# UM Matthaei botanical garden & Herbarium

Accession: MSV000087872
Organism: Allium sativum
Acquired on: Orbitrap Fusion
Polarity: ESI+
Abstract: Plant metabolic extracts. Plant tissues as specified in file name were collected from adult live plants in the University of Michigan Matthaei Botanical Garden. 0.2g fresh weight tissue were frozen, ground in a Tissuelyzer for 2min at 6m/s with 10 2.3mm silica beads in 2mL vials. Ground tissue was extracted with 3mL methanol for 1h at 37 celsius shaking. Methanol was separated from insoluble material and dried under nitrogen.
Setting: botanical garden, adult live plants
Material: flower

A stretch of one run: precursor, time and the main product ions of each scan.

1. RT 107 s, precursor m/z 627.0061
219.0825 (100)
355.0568 (28)
287.0699 (11)
235.0556 (7)

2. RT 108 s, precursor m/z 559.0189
219.0824 (100)
355.0567 (19)
287.0691 (10)

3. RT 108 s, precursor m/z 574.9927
235.0564 (100)
219.0826 (43)
371.0285 (12)
374.7952 (7)
161.0737 (7)

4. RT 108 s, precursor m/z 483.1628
219.0824 (100)
415.1761 (16)
159.0510 (6)
422.7136 (6)
428.4043 (5)
82.9198 (4)
165.8287 (4)
202.9214 (4)
55.0855 (3)

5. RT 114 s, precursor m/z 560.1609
365.1049 (100)
218.0453 (23)
203.0519 (11)
185.0418 (8)

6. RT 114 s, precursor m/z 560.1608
365.1049 (100)
218.0456 (22)
203.0523 (10)
185.0422 (8)
456.0888 (3)
380.0528 (2)

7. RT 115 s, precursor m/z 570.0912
393.0454 (100)
303.0317 (70)
234.0103 (32)
252.0208 (25)
289.0161 (23)
352.0064 (12)
290.0234 (9)
308.0344 (7)
215.9994 (6)
322.0135 (4)
321.0421 (4)
335.0045 (3)
353.0143 (3)
259.0417 (2)
307.0272 (2)

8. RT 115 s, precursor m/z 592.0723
310.9980 (100)
415.0271 (90)
373.9886 (29)
329.0092 (16)
312.0068 (4)
506.0436 (3)
444.0562 (3)
488.0323 (3)
255.9916 (2)
264.1856 (2)

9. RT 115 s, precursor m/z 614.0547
510.0254 (100)
448.0432 (85)
415.0278 (81)
310.9976 (60)
396.9774 (46)
373.9892 (21)
386.0610 (17)
511.0358 (16)
329.0083 (13)
222.0168 (12)
614.0555 (8)
510.0999 (6)
61.9972 (4)
317.0145 (4)
345.6777 (4)
82.0646 (4)

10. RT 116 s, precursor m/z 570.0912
393.0454 (100)
303.0315 (72)
234.0103 (27)
252.0206 (25)
289.0164 (20)
352.0057 (11)
290.0231 (9)
308.0342 (7)
321.0427 (5)
216.0013 (4)
322.0132 (4)
259.0417 (3)
353.0144 (2)

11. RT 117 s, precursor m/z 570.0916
393.0454 (100)
303.0317 (64)
234.0098 (30)
289.0159 (26)
252.0205 (24)
352.0077 (8)
290.0255 (8)
308.0343 (6)
321.0429 (5)
216.0007 (4)
322.0149 (4)
259.0426 (3)
82.9402 (3)
506.6826 (3)
73.9504 (2)

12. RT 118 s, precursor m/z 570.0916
393.0451 (100)
303.0316 (68)
234.0105 (29)
252.0207 (26)
289.0161 (23)
352.0067 (11)
290.0241 (8)
308.0358 (6)
335.0023 (5)
216.0011 (5)
322.0142 (4)
321.0416 (4)
259.0412 (3)
353.0142 (2)
